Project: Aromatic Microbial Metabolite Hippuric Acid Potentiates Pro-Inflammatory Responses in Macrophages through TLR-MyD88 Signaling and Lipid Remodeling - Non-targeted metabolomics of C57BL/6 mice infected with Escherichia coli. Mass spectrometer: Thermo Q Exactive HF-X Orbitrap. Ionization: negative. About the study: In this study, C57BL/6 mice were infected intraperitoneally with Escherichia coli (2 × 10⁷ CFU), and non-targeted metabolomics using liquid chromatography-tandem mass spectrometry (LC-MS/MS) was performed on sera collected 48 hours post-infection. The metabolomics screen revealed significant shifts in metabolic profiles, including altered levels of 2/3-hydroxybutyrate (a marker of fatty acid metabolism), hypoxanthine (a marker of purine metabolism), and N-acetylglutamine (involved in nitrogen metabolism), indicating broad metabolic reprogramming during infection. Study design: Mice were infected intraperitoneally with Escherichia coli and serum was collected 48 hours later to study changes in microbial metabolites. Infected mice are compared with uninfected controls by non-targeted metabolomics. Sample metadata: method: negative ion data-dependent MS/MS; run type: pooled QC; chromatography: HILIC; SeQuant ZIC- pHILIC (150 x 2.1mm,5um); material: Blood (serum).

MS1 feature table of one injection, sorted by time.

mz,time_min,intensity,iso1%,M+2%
514.2851,4.53,7.9e5,32,-
338.9653,4.53,7.4e5,-,-
172.9914,4.53,4.2e5,-,-
157.1234,4.55,4.9e6,-,-
143.1077,4.55,4.8e6,-,-
115.0765,4.55,4.6e6,-,-
334.9171,4.55,2.7e6,-,-
235.9918,4.55,7.9e5,21,-
166.9937,4.55,7.4e5,-,-
232.9972,4.55,4.3e5,-,-
87.0453,4.56,5.2e6,-,-
73.0295,4.56,2.8e6,-,-
198.9705,4.56,3.8e5,-,-
128.0353,4.57,6.4e6,-,-
138.0197,4.57,4.9e6,-,-
89.0186,4.57,7.6e5,-,-
71.0139,4.57,7.6e5,-,-
279.1258,4.59,5.9e5,-,-
76.9701,4.60,9.0e5,-,-
200.8590,4.60,7.7e5,-,-
459.2524,4.60,4.4e5,38,-
628.3270,4.60,3.9e5,-,-
219.1756,4.62,4.9e6,-,-
112.9856,4.62,3.5e6,-,-
129.0193,4.62,1.7e6,-,-
260.9880,4.62,9.6e5,-,-
237.0916,4.62,7.6e5,-,-
494.3260,4.62,4.0e5,31,-
117.9287,4.63,6.1e6,-,-
101.0608,4.63,4.8e6,-,-
138.0196,4.63,4.6e6,-,-
89.0306,4.63,5.6e5,-,-
115.0765,4.65,5.1e6,-,-
85.0295,4.65,1.5e6,-,-
124.9913,4.65,1.2e6,-,-
239.0402,4.65,5.3e5,-,-
198.9704,4.65,4.1e5,-,-
111.0200,4.66,3.8e6,-,-
191.0198,4.67,1.7e6,-,-
134.8946,4.69,2.7e6,-,-
